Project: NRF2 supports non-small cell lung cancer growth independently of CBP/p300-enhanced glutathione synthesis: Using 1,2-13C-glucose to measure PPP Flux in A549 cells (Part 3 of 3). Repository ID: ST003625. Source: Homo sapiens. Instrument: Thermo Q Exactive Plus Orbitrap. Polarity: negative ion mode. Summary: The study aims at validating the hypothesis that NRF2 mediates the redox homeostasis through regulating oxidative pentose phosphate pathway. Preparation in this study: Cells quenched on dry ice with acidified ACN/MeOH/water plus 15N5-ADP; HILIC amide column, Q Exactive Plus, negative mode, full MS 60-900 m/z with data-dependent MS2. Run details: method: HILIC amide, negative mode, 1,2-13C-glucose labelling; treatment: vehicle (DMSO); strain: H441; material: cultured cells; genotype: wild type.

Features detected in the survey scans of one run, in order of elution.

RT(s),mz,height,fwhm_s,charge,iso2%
503,123.901,5.1e5,60,-,-
504,61.017,4.9e6,1,-,-
504,127.000,1.3e6,5,-,-
504,88.039,1.4e6,2,-,-
504,89.023,1.8e6,2,-,-
504,84.950,1.5e6,1,-,-
505,61.987,4.3e6,3,-,-
505,127.000,1.5e6,2,-,-
505,119.016,7.4e5,5,-,-
506,89.023,1.7e6,1,-,-
506,88.039,1.4e6,1,-,-
507,88.039,1.4e6,1,-,-
507,117.928,3.8e5,36,-,-
507,91.030,8.7e5,3,-,-
507,127.000,1.4e6,1,-,-
507,119.034,4.8e5,8,-,-
508,61.987,4.2e6,1,-,-
508,91.030,9.2e5,2,-,-
509,82.953,4.2e6,4,-,-
509,88.039,1.5e6,1,-,-
510,88.039,1.4e6,3,-,-
511,61.987,4.2e6,3,-,-
512,61.017,4.9e6,2,-,-
512,202.987,4.1e5,282,-,-
512,127.000,1.3e6,6,-,-
512,121.028,4.9e5,29,-,-
513,82.953,4.0e6,4,-,-
513,73.028,5.3e5,6,-,-
513,119.034,4.7e5,3,-,-
513,88.039,1.4e6,3,-,-
513,91.030,9.1e5,6,-,-
514,61.987,4.0e6,2,-,-
515,88.039,1.3e6,4,-,-
515,119.016,7.5e5,21,-,-
517,127.000,1.4e6,5,-,-
517,119.034,5.0e5,2,-,-
517,61.987,4.2e6,3,-,-
517,82.953,4.0e6,4,-,-
517,91.030,9.3e5,3,-,-
517,94.979,5.6e5,68,-,-
